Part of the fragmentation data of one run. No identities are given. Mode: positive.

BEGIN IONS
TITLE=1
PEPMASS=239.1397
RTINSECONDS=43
205.9639 25
192.1019 41
180.1037 26
180.0725 28
179.0529 28
176.0899 39
175.0737 25
155.0649 25
138.0828 28
137.0686 25
132.0833 36
123.0569 24
102.0909 100
101.0585 25
END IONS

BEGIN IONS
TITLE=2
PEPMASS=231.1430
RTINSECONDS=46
231.1422 100
214.1232 9
213.0767 11
210.0526 10
202.0351 10
186.9666 13
180.9653 16
177.1199 12
172.0110 12
169.0606 9
162.9670 12
150.0465 10
114.0655 51
86.0953 10
END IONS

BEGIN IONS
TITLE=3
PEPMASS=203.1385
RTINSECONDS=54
203.1360 100
201.0967 11
186.1089 10
186.0739 11
185.0806 11
184.1010 10
184.0600 9
180.0163 18
179.9560 9
167.0670 9
158.1183 10
157.1358 21
157.0879 16
132.1025 38
END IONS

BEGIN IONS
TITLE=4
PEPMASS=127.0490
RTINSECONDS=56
120.9785 15
102.9719 33
88.0238 21
84.9573 100
END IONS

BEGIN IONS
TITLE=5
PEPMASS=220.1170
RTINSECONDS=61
220.1192 100
202.1013 13
202.0440 12
197.9949 12
174.0254 10
171.0244 6
148.0722 9
133.0670 12
133.0034 13
129.1017 6
122.0553 9
111.0423 11
91.0540 8
90.0550 12
END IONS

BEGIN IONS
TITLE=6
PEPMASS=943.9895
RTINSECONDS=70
943.9904 100
890.3469 8
766.2892 9
735.9551 7
693.9050 11
655.1922 12
607.8555 7
601.7702 9
590.1484 6
481.6690 9
454.5096 6
442.4431 9
408.2091 6
332.1213 6
END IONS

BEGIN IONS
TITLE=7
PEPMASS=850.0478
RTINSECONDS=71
850.0483 27
809.0031 16
807.9998 100
807.9015 5
807.8406 4
696.0012 5
675.9739 13
543.9548 5
503.0051 3
471.9683 4
451.9457 4
339.9351 3
297.0135 3
245.9348 6
END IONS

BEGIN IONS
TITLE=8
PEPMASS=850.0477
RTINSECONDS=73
850.0471 27
810.0087 3
808.9982 20
808.9233 3
808.0032 100
807.8899 3
762.0581 4
694.9953 5
675.9785 7
563.9717 7
548.5423 4
321.0005 4
299.9242 3
245.9363 6
END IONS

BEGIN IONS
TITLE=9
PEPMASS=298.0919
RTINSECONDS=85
298.0908 100
296.1233 23
280.0912 17
271.0219 13
262.0623 16
257.1515 13
251.1496 16
246.1165 12
244.0600 23
232.0577 15
219.0457 14
206.1259 16
194.1111 14
193.0291 14
END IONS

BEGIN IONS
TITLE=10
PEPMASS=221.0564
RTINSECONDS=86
221.0580 100
213.0203 11
209.0558 10
195.0230 12
194.9906 10
189.0847 10
186.0920 15
185.0830 32
164.9869 11
152.0455 11
150.0540 12
138.0521 12
129.0640 12
104.0471 11
END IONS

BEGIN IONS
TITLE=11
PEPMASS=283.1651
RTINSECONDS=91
283.1671 100
281.1127 16
267.0982 27
250.0853 16
249.0874 15
236.0574 9
220.1009 11
212.1511 10
203.0807 16
162.0545 11
151.0954 10
127.0057 10
120.0844 9
104.0602 11
END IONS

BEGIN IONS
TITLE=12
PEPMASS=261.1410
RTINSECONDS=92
261.1393 100
245.1258 16
245.0822 22
220.1340 17
209.1432 16
189.1194 25
176.0783 16
163.0868 31
163.0639 16
160.0834 23
150.8967 16
132.1041 56
130.0455 15
86.0960 40
END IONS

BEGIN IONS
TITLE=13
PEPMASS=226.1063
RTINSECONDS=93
226.1030 100
208.1060 30
195.1072 23
180.0661 31
167.1215 19
161.1023 19
148.0933 19
144.0902 18
143.0816 17
142.0939 16
140.0684 18
140.0454 20
136.0722 16
126.0551 32
END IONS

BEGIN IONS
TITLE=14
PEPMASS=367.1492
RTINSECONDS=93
367.1468 100
365.2066 42
365.1482 69
365.1022 35
350.1270 44
347.1240 29
282.1317 23
247.1034 27
242.1370 23
184.0761 33
175.0804 23
156.0785 22
120.0787 29
110.0629 26
END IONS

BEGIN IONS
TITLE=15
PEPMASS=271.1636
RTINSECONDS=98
271.1650 100
261.1443 2
256.1713 2
253.1521 3
253.1166 3
244.1656 2
238.0763 3
237.1343 3
222.1102 3
180.0932 2
171.1117 4
154.0878 4
136.0769 3
126.0909 4
END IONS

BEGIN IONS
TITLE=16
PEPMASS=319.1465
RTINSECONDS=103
319.1459 100
317.1564 16
317.1142 7
302.1223 12
295.1419 6
284.1134 9
278.1323 6
277.1292 51
273.1442 6
259.1165 8
231.0790 9
211.0860 6
150.0532 6
86.0961 8
END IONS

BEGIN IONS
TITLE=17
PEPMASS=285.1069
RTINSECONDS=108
283.1615 89
283.1304 43
270.8257 40
267.1121 38
220.1089 64
209.1187 38
197.1309 68
171.0579 54
135.0984 43
134.0950 100
132.0953 38
123.0453 43
116.0672 43
84.0822 60
END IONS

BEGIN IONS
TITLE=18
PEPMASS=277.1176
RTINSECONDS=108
277.1206 100
255.1424 21
247.1102 41
231.1082 24
229.1032 27
191.0704 41
186.0884 47
185.1016 26
170.0148 23
168.0810 27
156.0822 26
146.0237 24
144.0786 39
123.0445 44
END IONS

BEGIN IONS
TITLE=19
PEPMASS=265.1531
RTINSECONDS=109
265.1563 100
263.1404 27
247.0800 16
244.0819 19
237.0821 17
229.0448 17
178.0585 14
168.0664 13
166.0843 21
152.0775 15
137.0861 15
120.0780 20
120.0635 13
112.0756 27
END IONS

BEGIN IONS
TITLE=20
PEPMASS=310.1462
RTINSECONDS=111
310.1461 100
308.1450 6
267.1360 6
246.1111 7
238.0719 5
231.0708 6
195.0576 6
192.1001 6
192.0596 12
146.0248 13
132.0827 6
125.0555 7
116.0714 6
84.0795 6
END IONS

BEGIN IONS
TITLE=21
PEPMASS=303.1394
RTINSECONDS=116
303.1420 100
301.1245 8
287.1402 10
285.0866 7
213.0843 7
208.0636 7
195.1011 7
186.0954 6
185.1277 14
171.1145 11
157.1256 7
130.0668 9
118.0499 12
86.0948 8
END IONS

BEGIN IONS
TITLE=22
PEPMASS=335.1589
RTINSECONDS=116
335.1581 100
333.2357 12
333.1356 11
320.1382 7
316.1192 8
297.1125 11
275.1318 9
235.1074 29
198.0643 7
190.0915 10
178.0708 7
161.0649 8
133.0983 7
116.0711 8
END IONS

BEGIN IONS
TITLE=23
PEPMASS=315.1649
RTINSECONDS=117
315.1664 100
313.1351 27
297.1479 14
278.1039 32
260.0911 14
253.1184 33
250.1042 14
237.0973 11
236.0909 33
209.0256 11
208.0963 26
166.0587 17
116.0708 12
114.0665 94
END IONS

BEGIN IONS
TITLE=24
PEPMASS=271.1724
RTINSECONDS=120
271.1733 29
269.1745 9
250.1670 5
229.2004 16
192.0723 19
191.0694 100
189.1329 17
166.0943 4
165.0895 18
163.0735 4
150.0655 13
129.1388 5
112.1118 11
107.0489 19
END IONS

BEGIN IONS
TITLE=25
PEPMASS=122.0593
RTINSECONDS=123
122.0607 100
99.5312 10
94.0662 19
END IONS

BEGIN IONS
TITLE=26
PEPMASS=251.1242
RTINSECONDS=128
251.1254 100
234.1062 6
233.1174 6
232.1083 15
232.0694 6
224.1252 6
197.7661 8
189.1389 5
165.0926 6
150.9346 6
150.0590 5
150.0139 6
138.9848 5
97.0646 10
END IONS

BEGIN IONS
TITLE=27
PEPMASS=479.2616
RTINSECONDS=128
477.2756 9
477.2235 10
476.2299 6
476.1889 10
441.1882 6
319.1583 6
282.0627 6
267.1476 6
267.1128 6
252.1331 9
251.1253 100
251.0864 7
120.0802 6
116.0728 7
END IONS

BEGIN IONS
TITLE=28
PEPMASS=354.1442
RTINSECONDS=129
354.1438 100
352.1432 18
320.1335 25
281.1277 24
275.1165 22
267.1123 33
225.0859 27
210.1096 18
207.0714 20
175.0832 22
163.0850 17
152.0678 33
150.0559 35
116.0695 22
END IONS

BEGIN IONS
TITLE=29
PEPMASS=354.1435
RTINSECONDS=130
354.1458 100
352.1866 27
331.0515 15
292.1487 19
281.1291 38
279.1032 16
263.1119 15
249.1010 21
225.0885 29
163.0876 26
161.0684 21
152.0695 44
150.0543 43
134.0583 17
END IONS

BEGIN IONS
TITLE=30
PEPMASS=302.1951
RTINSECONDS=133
302.1930 100
289.0791 8
269.1436 9
266.1671 19
254.0950 8
238.1582 11
231.0330 10
199.0837 11
194.0972 10
149.0570 8
142.0839 9
140.0683 15
113.0685 10
112.0664 9
END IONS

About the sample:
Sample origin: Mus musculus
Instrument: Bruker impact HD (Q-TOF)
Study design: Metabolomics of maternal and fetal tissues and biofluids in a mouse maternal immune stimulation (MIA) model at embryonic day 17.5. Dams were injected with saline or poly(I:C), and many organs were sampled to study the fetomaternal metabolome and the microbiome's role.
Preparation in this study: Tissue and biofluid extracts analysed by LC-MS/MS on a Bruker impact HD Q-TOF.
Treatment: saline (vehicle control)
Material: feces
Time: embryonic day 17.5
Data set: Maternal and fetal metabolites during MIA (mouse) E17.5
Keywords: Microbiome, pregnancy, fetomaternal
